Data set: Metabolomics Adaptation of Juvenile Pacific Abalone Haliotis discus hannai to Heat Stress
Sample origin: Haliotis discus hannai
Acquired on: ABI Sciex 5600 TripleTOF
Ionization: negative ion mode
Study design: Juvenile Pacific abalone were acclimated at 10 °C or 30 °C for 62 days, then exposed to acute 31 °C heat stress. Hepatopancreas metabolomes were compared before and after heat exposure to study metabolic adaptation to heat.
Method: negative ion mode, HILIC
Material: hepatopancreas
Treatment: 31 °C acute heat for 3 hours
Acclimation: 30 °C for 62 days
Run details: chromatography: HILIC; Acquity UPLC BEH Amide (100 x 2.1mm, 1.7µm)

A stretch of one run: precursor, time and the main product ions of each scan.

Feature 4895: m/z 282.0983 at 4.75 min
{"mzs": [61.989, 102.054, 107.037, 124.007, 150.041, 192.955], "intensities": [24, 3, 7, 34, 100, 3]}

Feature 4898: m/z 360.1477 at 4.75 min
{"mzs": [59.015, 71.017, 72.008, 78.988, 89.025, 93.032, 113.027, 119.032, 124.004, 163.037, 172.053, 179.056, 180.065, 189.059], "intensities": [5, 5, 5, 5, 9, 5, 5, 7, 7, 9, 5, 5, 100, 5]}

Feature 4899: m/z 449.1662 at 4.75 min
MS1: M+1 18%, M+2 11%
{"mzs": [79.956, 124.007, 180.065], "intensities": [6, 100, 2]}

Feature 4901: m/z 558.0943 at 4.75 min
{"mzs": [61.994, 79.959, 124.007], "intensities": [3, 3, 100]}

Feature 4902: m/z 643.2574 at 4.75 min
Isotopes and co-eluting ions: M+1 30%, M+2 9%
{"mzs": [78.959, 124.011, 137.994, 641.244], "intensities": [26, 5, 100, 7]}

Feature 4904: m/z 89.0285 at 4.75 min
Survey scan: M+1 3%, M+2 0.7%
{"mzs": [41.006, 43.026], "intensities": [100, 25]}

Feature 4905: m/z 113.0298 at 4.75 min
{"mzs": [41.002, 42.013, 44.999, 55.038, 57.033, 68.997, 71.013, 79.959, 95.957], "intensities": [100, 50, 100, 43, 50, 100, 100, 50, 50]}

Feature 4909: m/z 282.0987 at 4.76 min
{"mzs": [42.000, 59.010, 61.984, 79.960, 102.026, 107.039, 108.018, 118.978, 124.009, 124.995, 133.012, 139.013, 150.038, 150.929], "intensities": [5, 2, 2, 5, 2, 7, 2, 2, 44, 2, 2, 2, 100, 2]}

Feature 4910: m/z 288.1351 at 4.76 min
{"mzs": [58.032, 59.010, 61.991, 79.953, 88.041, 110.025, 115.092, 124.007, 127.048, 150.048, 159.078, 168.075, 172.112, 258.110], "intensities": [19, 6, 19, 6, 100, 41, 19, 43, 12, 12, 35, 19, 80, 19]}

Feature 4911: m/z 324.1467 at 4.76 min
{"mzs": [59.016, 61.990, 72.011, 74.028, 82.028, 99.009, 112.039, 124.009, 126.020, 142.048, 144.065, 172.066, 202.071, 258.112], "intensities": [22, 22, 11, 11, 33, 44, 33, 72, 89, 55, 100, 22, 22, 22]}

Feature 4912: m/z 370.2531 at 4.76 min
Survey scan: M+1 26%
{"mzs": [42.006, 61.989, 83.049, 124.014, 127.045, 207.067, 208.072, 225.163, 243.170, 250.066, 308.235, 309.094, 352.227, 353.214], "intensities": [20, 40, 80, 60, 40, 40, 60, 40, 100, 40, 40, 40, 40, 60]}

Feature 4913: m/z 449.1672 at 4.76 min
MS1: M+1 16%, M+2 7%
{"mzs": [79.956, 124.009], "intensities": [9, 100]}

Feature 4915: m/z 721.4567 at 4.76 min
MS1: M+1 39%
{"mzs": [79.955, 122.977, 124.004, 124.940, 132.165, 145.052, 182.030, 207.970, 267.153, 411.986, 558.964, 596.403, 598.275, 616.293], "intensities": [7, 3, 100, 3, 3, 3, 3, 3, 3, 7, 3, 55, 3, 17]}

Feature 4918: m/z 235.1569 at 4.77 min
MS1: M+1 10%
{"mzs": [59.014, 61.993, 79.964, 87.001, 87.983, 97.028, 100.014, 102.046, 112.010, 122.970, 130.993, 138.935, 146.067, 151.052], "intensities": [100, 43, 43, 50, 43, 43, 43, 43, 43, 43, 43, 43, 43, 43]}

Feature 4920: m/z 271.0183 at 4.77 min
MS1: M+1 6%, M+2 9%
{"mzs": [79.956, 83.056, 124.006], "intensities": [16, 3, 100]}

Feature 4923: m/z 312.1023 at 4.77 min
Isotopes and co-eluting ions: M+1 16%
{"mzs": [124.007, 132.026, 225.059, 238.053, 268.070], "intensities": [100, 4, 4, 4, 6]}

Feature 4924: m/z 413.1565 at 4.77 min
{"mzs": [79.958, 103.050, 124.009, 201.047, 288.108, 312.068, 331.013], "intensities": [7, 5, 100, 4, 4, 4, 4]}

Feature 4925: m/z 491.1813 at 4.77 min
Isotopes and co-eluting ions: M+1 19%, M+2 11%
{"mzs": [59.014, 79.954, 119.976, 124.009, 311.172, 366.112], "intensities": [4, 12, 4, 100, 4, 4]}

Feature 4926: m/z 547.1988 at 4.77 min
{"mzs": [124.007, 307.088, 366.123, 367.107, 484.329], "intensities": [15, 3, 3, 100, 10]}

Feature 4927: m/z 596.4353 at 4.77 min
{"mzs": [72.993, 88.035, 124.007, 126.012, 128.003, 130.043, 243.171, 271.005, 354.212, 367.097, 367.226, 469.308, 471.197, 484.329], "intensities": [20, 17, 100, 17, 17, 17, 20, 20, 20, 80, 20, 40, 20, 20]}

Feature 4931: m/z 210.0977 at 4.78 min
{"mzs": [58.029, 72.016, 78.960, 80.963, 93.970, 108.022, 123.059, 125.011, 126.007, 130.094, 151.060, 166.102, 167.074, 168.082], "intensities": [33, 29, 33, 29, 29, 29, 29, 29, 33, 33, 33, 29, 29, 100]}

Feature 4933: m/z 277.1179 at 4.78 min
{"mzs": [55.021, 58.030, 59.015, 61.990, 72.991, 75.009, 83.012, 87.008, 99.009, 100.041, 124.007, 142.048, 196.973, 199.081], "intensities": [100, 67, 33, 67, 33, 100, 100, 67, 67, 67, 67, 67, 67, 67]}

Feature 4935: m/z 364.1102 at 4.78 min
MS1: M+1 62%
{"mzs": [61.987, 79.961, 80.967, 119.981, 124.006, 124.860, 150.038, 184.039, 217.003, 221.975, 244.055, 267.098, 281.985, 312.085], "intensities": [2, 7, 2, 2, 100, 2, 7, 2, 5, 2, 2, 2, 2, 5]}

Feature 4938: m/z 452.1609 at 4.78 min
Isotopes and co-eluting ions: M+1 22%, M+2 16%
{"mzs": [79.956, 124.007, 125.005, 126.004, 246.029], "intensities": [5, 100, 5, 3, 3]}

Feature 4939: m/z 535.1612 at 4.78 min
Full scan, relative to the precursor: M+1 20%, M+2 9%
{"mzs": [87.999, 94.034, 96.953, 117.927, 122.967, 124.007, 125.998, 129.026, 139.018, 158.053, 163.028, 271.005, 491.212, 533.448], "intensities": [7, 7, 9, 7, 7, 100, 7, 7, 7, 7, 7, 9, 9, 9]}

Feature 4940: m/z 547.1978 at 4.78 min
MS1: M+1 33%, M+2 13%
{"mzs": [61.989, 124.007, 205.050, 307.086, 366.106, 367.105, 484.338, 535.154, 547.194], "intensities": [3, 7, 3, 3, 3, 100, 4, 4, 3]}

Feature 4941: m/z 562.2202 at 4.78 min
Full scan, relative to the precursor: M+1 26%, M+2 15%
{"mzs": [61.990, 64.969, 79.958, 83.013, 89.025, 124.007, 180.031, 202.068, 271.002, 367.107, 414.980, 484.344, 499.312, 503.201], "intensities": [2, 2, 3, 2, 2, 100, 3, 3, 3, 10, 8, 5, 3, 3]}

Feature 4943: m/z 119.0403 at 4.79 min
{"mzs": [59.016], "intensities": [100]}

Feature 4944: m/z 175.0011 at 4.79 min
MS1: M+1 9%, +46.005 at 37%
{"mzs": [59.015, 63.969, 68.993, 85.035, 88.992, 114.975, 116.985, 136.940], "intensities": [100, 4, 4, 4, 4, 4, 4, 4]}

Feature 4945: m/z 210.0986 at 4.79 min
{"mzs": [41.016, 59.017, 61.994, 81.961, 92.028, 94.035, 106.982, 111.028, 123.030, 126.000, 136.020, 137.022, 166.102, 168.084], "intensities": [86, 86, 86, 86, 86, 86, 86, 86, 86, 100, 86, 86, 100, 100]}

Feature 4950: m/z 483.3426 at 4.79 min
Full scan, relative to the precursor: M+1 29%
{"mzs": [85.011, 113.030, 124.007, 125.998, 157.034, 169.038, 187.045, 205.054, 217.049, 247.068, 277.072, 307.084, 356.258, 367.103], "intensities": [14, 14, 27, 14, 14, 14, 21, 14, 27, 27, 21, 58, 21, 100]}

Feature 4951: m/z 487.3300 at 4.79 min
{"mzs": [44.999, 61.989, 79.956, 99.005, 112.037, 119.978, 124.007, 126.006, 154.056, 209.107, 275.083, 452.254, 469.282, 483.322], "intensities": [15, 15, 15, 17, 35, 52, 86, 17, 17, 17, 17, 52, 17, 100]}

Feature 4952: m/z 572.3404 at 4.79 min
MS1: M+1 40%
{"mzs": [79.960, 119.975, 120.851, 123.849, 124.011, 125.006, 126.904, 171.001, 188.038, 232.086, 244.131, 451.328, 487.291, 554.213], "intensities": [5, 100, 2, 2, 24, 3, 2, 2, 2, 2, 2, 3, 3, 3]}

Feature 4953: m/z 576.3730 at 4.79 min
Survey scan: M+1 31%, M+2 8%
{"mzs": [79.959, 124.006], "intensities": [2, 100]}

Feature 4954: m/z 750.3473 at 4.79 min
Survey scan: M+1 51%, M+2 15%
{"mzs": [119.970, 124.007, 200.046, 240.042, 242.060, 340.137, 370.171, 411.972, 463.240, 487.253, 507.223, 531.254, 706.305, 732.287], "intensities": [8, 100, 61, 8, 15, 8, 8, 8, 8, 23, 31, 15, 31, 15]}

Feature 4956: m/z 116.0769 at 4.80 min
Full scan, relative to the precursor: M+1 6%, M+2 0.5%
{"mzs": [42.001, 59.016, 98.025], "intensities": [100, 43, 43]}

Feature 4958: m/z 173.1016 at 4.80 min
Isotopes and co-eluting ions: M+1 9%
{"mzs": [44.013, 55.018, 59.017, 59.995, 67.000, 73.041, 83.044, 84.049, 85.049, 87.030, 100.074, 116.071, 129.099, 136.938], "intensities": [29, 29, 29, 29, 29, 67, 29, 29, 29, 29, 29, 100, 33, 33]}

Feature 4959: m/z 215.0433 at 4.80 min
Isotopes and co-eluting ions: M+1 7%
{"mzs": [59.015, 80.967, 87.013, 95.014, 109.024, 114.061, 116.068, 125.102, 130.083, 131.085, 154.974, 187.056], "intensities": [75, 21, 21, 25, 21, 100, 21, 21, 21, 21, 21, 21]}

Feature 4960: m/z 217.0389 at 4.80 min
{"mzs": [59.014, 99.949, 100.992, 112.997, 129.023, 156.981, 160.977, 162.955, 173.013], "intensities": [100, 3, 3, 3, 3, 3, 3, 3, 4]}

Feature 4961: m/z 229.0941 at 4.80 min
{"mzs": [45.001, 46.997, 58.031, 59.012, 60.996, 82.032, 85.036, 112.029, 122.939, 124.045, 141.067, 167.147, 185.067, 211.138], "intensities": [33, 29, 29, 33, 29, 100, 33, 33, 33, 33, 67, 100, 33, 100]}

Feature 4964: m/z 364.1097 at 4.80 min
{"mzs": [61.988, 79.956, 86.026, 94.977, 96.036, 100.003, 119.977, 124.007, 140.089, 156.028, 164.042, 167.089, 186.047, 226.054], "intensities": [3, 14, 3, 3, 3, 3, 10, 100, 3, 3, 3, 3, 3, 3]}

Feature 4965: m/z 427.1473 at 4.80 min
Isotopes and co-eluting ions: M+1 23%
{"mzs": [59.016, 79.958, 85.032, 113.024, 124.011, 128.035, 145.030, 154.039, 169.033, 205.056, 215.066, 277.070, 307.089, 427.144], "intensities": [40, 40, 40, 60, 100, 80, 60, 40, 40, 60, 40, 100, 60, 80]}

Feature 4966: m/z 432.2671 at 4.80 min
{"mzs": [61.989, 62.902, 67.030, 70.028, 79.970, 96.000, 97.001, 104.007, 108.047, 124.009, 233.993, 360.122, 386.880, 427.127], "intensities": [100, 5, 6, 5, 5, 5, 5, 5, 5, 18, 6, 6, 6, 12]}

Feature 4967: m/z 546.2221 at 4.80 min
{"mzs": [61.988, 79.960, 87.008, 124.003, 128.036, 160.001, 171.008, 204.051, 245.115, 272.089, 289.123, 306.072, 366.107, 483.316], "intensities": [9, 2, 2, 100, 2, 2, 4, 4, 2, 6, 4, 9, 66, 24]}

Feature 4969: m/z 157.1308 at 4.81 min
{"mzs": [59.016, 61.019, 69.046, 79.963, 80.962, 85.028, 86.007, 95.019], "intensities": [100, 28, 12, 12, 12, 14, 14, 12]}

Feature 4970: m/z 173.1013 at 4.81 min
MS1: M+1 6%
{"mzs": [57.000, 59.010, 59.967, 68.013, 71.014, 71.991, 74.025, 76.969, 80.918, 83.033, 85.028, 116.074, 136.928, 154.951], "intensities": [86, 100, 86, 86, 86, 86, 86, 86, 86, 100, 86, 100, 100, 100]}

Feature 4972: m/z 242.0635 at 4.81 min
{"mzs": [61.989], "intensities": [100]}

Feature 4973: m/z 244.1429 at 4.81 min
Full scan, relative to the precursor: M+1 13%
{"mzs": [41.997, 58.037, 61.988, 62.986, 63.994, 83.052, 84.045, 109.047, 115.088, 116.076, 117.076, 127.051, 182.127, 208.118], "intensities": [9, 3, 100, 3, 9, 6, 6, 3, 15, 9, 6, 9, 25, 6]}

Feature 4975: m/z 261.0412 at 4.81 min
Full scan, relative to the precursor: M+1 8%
{"mzs": [59.013, 71.017, 79.958, 80.917, 89.022, 96.960, 101.022, 119.033, 181.074], "intensities": [7, 3, 4, 7, 5, 100, 3, 3, 5]}

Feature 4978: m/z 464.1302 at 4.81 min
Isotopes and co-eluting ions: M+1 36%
{"mzs": [59.016, 61.989, 72.991, 79.955, 82.969, 106.983, 124.009, 197.060, 283.015, 284.153, 300.117, 367.100, 368.116, 420.170], "intensities": [3, 6, 3, 9, 3, 3, 100, 3, 3, 9, 3, 3, 3, 3]}

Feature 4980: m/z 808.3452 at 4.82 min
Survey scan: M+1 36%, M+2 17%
{"mzs": [79.955, 82.964, 124.006, 558.983, 683.258, 683.361, 764.273], "intensities": [4, 2, 100, 2, 2, 2, 2]}

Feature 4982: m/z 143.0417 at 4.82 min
{"mzs": [43.014, 45.998, 57.036, 59.019, 60.993, 69.036, 71.017, 73.032, 80.913, 81.949, 96.977, 100.927], "intensities": [33, 29, 29, 100, 29, 67, 29, 29, 67, 33, 33, 29]}

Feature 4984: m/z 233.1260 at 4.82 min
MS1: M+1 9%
{"mzs": [41.999, 73.031, 74.026, 82.004, 84.045, 96.045, 102.054, 104.034, 111.059, 127.086, 136.935, 140.027, 154.949, 159.076], "intensities": [7, 3, 100, 3, 7, 10, 3, 14, 10, 14, 3, 3, 7, 17]}

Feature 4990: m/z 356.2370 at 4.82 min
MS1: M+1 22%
{"mzs": [42.000, 69.035, 78.959, 83.049, 116.071, 124.007, 127.045, 210.161, 225.159, 229.151, 273.024, 294.228, 338.206, 339.191], "intensities": [67, 67, 33, 67, 67, 100, 67, 67, 67, 67, 67, 67, 100, 67]}

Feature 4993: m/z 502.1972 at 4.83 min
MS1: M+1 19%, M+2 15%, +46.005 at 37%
{"mzs": [61.991, 72.991, 79.959, 87.007, 93.043, 115.082, 119.970, 124.006, 125.011, 165.071, 245.098, 270.998, 343.160, 355.105], "intensities": [6, 3, 6, 3, 3, 3, 3, 100, 3, 3, 3, 6, 3, 3]}

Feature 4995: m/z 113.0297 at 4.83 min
{"mzs": [41.015, 42.000, 43.021, 44.999, 55.018, 68.995, 79.960, 80.955, 83.018, 95.953], "intensities": [20, 40, 17, 60, 40, 60, 20, 20, 20, 100]}

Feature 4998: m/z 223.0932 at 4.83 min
{"mzs": [44.997, 55.021, 57.032, 59.017, 61.990, 71.010, 72.994, 83.016, 84.021, 85.032, 87.008, 93.971, 99.009, 124.007], "intensities": [33, 33, 67, 100, 33, 33, 33, 33, 33, 100, 33, 33, 33, 33]}

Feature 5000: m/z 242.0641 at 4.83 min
{"mzs": [61.989], "intensities": [100]}

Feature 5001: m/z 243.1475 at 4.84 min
{"mzs": [41.999, 59.014, 61.989, 62.987, 79.955, 81.036, 82.066, 83.050, 98.062, 116.071, 125.069, 126.061, 181.134], "intensities": [7, 3, 100, 3, 2, 2, 3, 12, 2, 50, 3, 3, 4]}

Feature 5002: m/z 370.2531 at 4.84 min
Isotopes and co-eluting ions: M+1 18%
{"mzs": [42.003, 61.988, 83.054, 116.071, 124.010, 125.004, 126.006, 130.089, 199.182, 224.179, 225.171, 243.176, 308.232, 353.200], "intensities": [12, 35, 35, 35, 35, 35, 35, 23, 23, 23, 23, 46, 23, 100]}
